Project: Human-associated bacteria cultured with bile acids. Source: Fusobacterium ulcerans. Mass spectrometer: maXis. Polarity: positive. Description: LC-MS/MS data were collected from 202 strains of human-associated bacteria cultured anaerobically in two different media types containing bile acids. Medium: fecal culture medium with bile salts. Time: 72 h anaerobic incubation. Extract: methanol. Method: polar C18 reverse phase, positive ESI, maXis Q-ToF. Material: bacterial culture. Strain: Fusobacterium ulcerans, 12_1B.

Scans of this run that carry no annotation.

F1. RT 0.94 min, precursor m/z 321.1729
strong (>30%): 127.0854 155.0803 249.1470 255.1446 261.1245 312.1666
medium (5-30%): 101.0696 110.0718 112.0517 116.0725 117.0664 128.0702 136.0784 140.0828 141.1033 158.0944 172.1315 175.1202 213.1215 226.1183 233.1308 239.0364 244.1348 257.0486 262.1251 272.1755 275.0564 303.1518

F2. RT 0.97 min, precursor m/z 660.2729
strong (>30%): 246.1342
medium (5-30%): 97.0281 115.0391 200.1270 211.0611 218.1416 228.1223 247.1373 264.1447 378.1789 510.2260
weak (<5%): 210.1159 229.0699

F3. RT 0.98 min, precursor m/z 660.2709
strong (>30%): 246.1335
medium (5-30%): 97.0281 115.0381 200.1261 218.1385 228.1232 229.0703 247.1396 264.1484 378.1778 642.2607
weak (<5%): 133.0518 210.1123 510.2108 596.2631

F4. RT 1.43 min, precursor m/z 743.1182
strong (>30%): 622.0280
medium (5-30%): 105.0736 122.0964 237.1302 239.1084 315.1578 474.1349 558.0140 583.1125 623.0327
weak (<5%): 79.0547 103.0516 129.1142 138.0600 232.0952 303.0338 378.1318 522.6810 530.1894

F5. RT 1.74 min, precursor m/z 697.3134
strong (>30%): 280.1192
medium (5-30%): 127.0880 138.0602 155.0828 189.0843 204.0957 210.9716 216.0981 244.0941 262.1086 263.1111 268.1263 276.1182 281.1203 282.1183 339.1794 373.1917 374.1879 414.1980 436.4727 501.4386 543.2369 544.2658 571.2520 608.7844 640.3010 694.2952 697.3069

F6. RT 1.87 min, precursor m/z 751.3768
strong (>30%): 751.3734
medium (5-30%): 127.0840 156.0636 181.0989 244.1629 283.1026 300.1576 301.1812 303.1025 327.9504 369.0499 380.1632 383.2499 397.1378 423.1939 437.1035 452.0822 494.2603 520.9484 527.2994 528.9281 557.1230 580.2698 595.2792 651.2405 669.9996 684.7603 695.9536

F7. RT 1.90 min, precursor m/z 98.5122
strong (>30%): 80.9736 81.9364 87.0038 90.9505 96.0075 96.9949

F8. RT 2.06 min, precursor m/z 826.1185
strong (>30%): 188.0716 622.0282
medium (5-30%): 146.0585 205.0983 623.0339

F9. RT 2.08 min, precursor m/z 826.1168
strong (>30%): 188.0703 622.0294
medium (5-30%): 205.0991 623.0336

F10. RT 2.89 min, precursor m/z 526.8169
strong (>30%): 86.0952 120.0799 127.0841 155.0832 171.1503 183.1475 199.1454 211.1424 217.1397 229.1551 313.6946 342.1984 342.2397 390.7288 391.2359 410.2574 425.2082 447.7699 467.2866
medium (5-30%): 105.0679 211.0607 284.1371 302.1494 306.6650 405.7311 406.1683 492.7180 525.2305

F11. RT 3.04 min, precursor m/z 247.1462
strong (>30%): 120.0805 174.1262
medium (5-30%): 83.9492 98.9743 121.0627 122.0701 123.9674 124.0876 135.9953 136.0290 148.0758 148.8754 151.0269 152.0593 156.0990 157.9736 158.9947 164.9751 171.1037 175.1339 191.9429 197.1251 200.1413 219.1554 220.1465 227.0352 228.8895
weak (<5%): 204.1292

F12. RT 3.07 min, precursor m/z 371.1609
strong (>30%): 371.1597
medium (5-30%): 115.0563 121.0842 128.9838 130.0668 148.8814 170.0237 176.1060 192.0346 192.0722 195.1242 198.9041 206.0835 213.1626 232.8657 233.1634 241.1015 248.8689 256.0594 269.0904 276.9928 280.0869 284.1468 289.0418 297.0904 320.1748 331.9781 357.0893

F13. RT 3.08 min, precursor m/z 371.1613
strong (>30%): 371.1635
medium (5-30%): 146.0213 186.0114 188.0661 197.1252 202.1098 215.1349 241.0949 242.1098 264.1126 269.0876 272.1581 291.1007 312.9419 324.1542 325.2159 332.0162 349.1200 355.1595 355.1836
weak (<5%): 112.0493 137.0174 170.0169 170.0685 194.8734 198.9877 286.0188 302.9781

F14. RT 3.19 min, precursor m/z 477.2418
strong (>30%): 120.0807 245.1133 267.1498 295.1438
medium (5-30%): 111.0787 136.9585 143.1191 169.1037 175.0910 195.0951 217.1306 231.0074 246.1212 268.1512 276.1458 285.9115 316.1668 327.0724 328.8345 329.1816 341.1512 364.0981 369.2035 388.1214 394.2126 397.1902 432.1969 465.2436

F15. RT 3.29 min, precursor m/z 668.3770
strong (>30%): 245.1134
medium (5-30%): 120.0804 166.0902 169.1366 246.1124 345.1278 361.2187 373.1740 375.2551 383.2762 392.1851 431.2178 432.8128 441.1985 446.0279 447.7549 463.0641 467.8201 471.2318 473.2884 494.2780 498.8248 509.3382 523.7890 582.9755 647.3873 650.9619 666.8491

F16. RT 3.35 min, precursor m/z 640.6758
strong (>30%): 86.0969 136.0742 181.0969 292.1299
medium (5-30%): 116.0730 120.0822 137.0801 182.1084 197.1266 199.1815 233.1644 258.0833 275.1035 283.1489 293.1384 327.1577 339.0023 342.7003 402.2361 413.2339 414.1674 467.1089 485.2882 514.1918 528.2540 554.6285 578.1285 596.3190

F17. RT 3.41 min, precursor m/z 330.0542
strong (>30%): 88.9497 92.0490 108.0429 115.0056 119.0862 128.0325 148.0743 148.1126 156.0755 170.0481 177.0497 179.0889 191.0610 194.9514 214.9398 218.9462 229.0655 240.1833 244.0429 245.8887 249.9700 277.9285 291.9041 293.0767 295.2174 306.0634 311.0783 323.8644

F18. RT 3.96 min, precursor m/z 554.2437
strong (>30%): 554.2469
medium (5-30%): 536.2338
weak (<5%): 84.0405 87.0973 95.0553 194.1035 236.9285 248.9479 263.1669 295.1161 315.9883 322.1099 380.0634 385.1299 390.1661 395.2503 412.1455 422.8036 429.2408 439.1365 446.1645 462.6942 465.8004 500.2060 518.2274 518.4848 529.0107 539.2166

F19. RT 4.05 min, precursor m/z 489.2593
strong (>30%): 355.2641 356.2715
medium (5-30%): 93.0668 99.9853 105.0731 121.0982 126.0981 133.1064 135.1180 161.0983 191.1151 194.8643 199.1465 213.1662 228.1782 232.0257 233.1910 247.1651 249.2590 255.2070 259.1707 270.9334 271.8720 315.2265 316.9751 337.2690 441.1073 487.3255

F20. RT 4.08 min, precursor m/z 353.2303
strong (>30%): 353.2319
medium (5-30%): 79.0555 95.0218 101.0593 115.0551 130.1048 135.1182 143.0926 145.1037 159.1170 171.1143 172.0192 172.8599 187.0667 212.1689 214.1575 247.1702 249.0253 254.2520 263.0567 263.1368 265.1235 287.9449 299.0856 300.1523 304.2021 305.1163 351.2161

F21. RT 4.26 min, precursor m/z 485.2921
strong (>30%): 337.2550 412.2827 413.2724 470.2885
medium (5-30%): 136.0102 183.1188 209.1309 210.1278 213.1604 227.1426 240.1845 247.0725 277.1890 293.2029 319.2432 320.2552 338.2588 350.6835 373.2425 403.9020 414.2681 414.2963 417.0748 430.2839 431.2874 448.3140 456.2047 471.2911

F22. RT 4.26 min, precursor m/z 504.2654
strong (>30%): 504.2633
medium (5-30%): 293.1740 468.2462 486.2584 487.2536 488.2529
weak (<5%): 107.0832 166.9351 200.1511 200.9882 224.0983 233.1221 236.0398 302.9927 309.2249 316.9263 319.1915 340.9375 350.2954 358.9550 359.9196 375.4592 424.2679 436.2868 452.8052 458.7487 461.8004 487.2216

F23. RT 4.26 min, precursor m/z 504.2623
strong (>30%): 504.2670
medium (5-30%): 468.2390 486.2470
weak (<5%): 97.9945 122.9855 130.0522 170.8571 173.0291 221.9091 252.9801 267.1013 274.9233 290.1166 298.8687 300.0623 304.9876 321.8254 339.7993 351.0666 366.8281 393.2332 405.2864 424.2868 425.1921 431.1388 443.2536 451.2313 487.2451

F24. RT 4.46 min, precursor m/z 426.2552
strong (>30%): 271.1695 353.2480 354.2531 371.2529
medium (5-30%): 151.0748 161.1396 190.0475 210.1374 225.1719 240.1492 245.1501 254.1578 265.1598 272.1800 275.1635 279.1761 281.1905 293.2291 297.1812 318.0843 318.2325 328.1074 335.2371 355.2608 375.0705 379.0847 409.2016 415.2194

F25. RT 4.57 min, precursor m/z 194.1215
strong (>30%): 107.0510 135.0431
medium (5-30%): 80.0557 81.0684 92.9861 93.0685 96.0865 107.0750 107.9608 108.0402 108.0568 115.0104 118.9219 121.0627 131.9741 133.0766 137.0535 149.1064 149.9075 149.9616 150.0823 150.9159 150.9344 153.9957 154.1058 172.0396 172.9529
weak (<5%): 150.0325

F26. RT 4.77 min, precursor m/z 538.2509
strong (>30%): 538.2456
medium (5-30%): 104.1093 117.9979 184.0750 185.0800 200.8912 228.9598 234.9941 262.8995 269.0190 306.8999 325.8642 339.1574 348.9887 352.2278 353.0249 358.8763 370.8572 385.0878 400.3093 433.8698 450.7925 459.7407 467.2302 474.1529 485.1354 518.2006 520.2422

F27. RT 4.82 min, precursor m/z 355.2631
strong (>30%): 227.1376 355.2663
medium (5-30%): 95.0838 107.0857 109.1020 109.9710 113.1141 117.0739 121.1003 131.0817 145.0168 145.0977 146.1013 149.1331 161.1333 170.8622 177.0979 185.1316 191.9608 211.1466 213.1656 215.1798 243.9041 247.1721 254.2021 272.8494 274.1818 295.2536

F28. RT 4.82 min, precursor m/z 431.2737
strong (>30%): 431.2772
medium (5-30%): 157.0169 202.8968 213.1652 214.8667 215.8640 229.1000 230.1945 240.9042 250.9433 255.9889 298.9868 313.9474 326.9248 331.1318 332.9835 411.2251 429.2728
weak (<5%): 204.8783 229.0732

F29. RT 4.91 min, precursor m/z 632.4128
strong (>30%): 355.2637
medium (5-30%): 356.2671 373.2745 374.2770 431.2780 447.2433 465.2532 466.2598 483.2603
weak (<5%): 448.2407

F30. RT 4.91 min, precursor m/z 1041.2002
strong (>30%): 373.2750 632.4123 632.9135 855.5293 856.5353
medium (5-30%): 355.2621 356.2692 374.2760 375.2775 391.2912 431.2821 614.3864 614.9002 623.4073 623.9163 624.4094 633.4111 633.9183 817.5784 818.5875 819.5792 837.0613 837.5455 857.5419 859.5087
weak (<5%): 781.5692
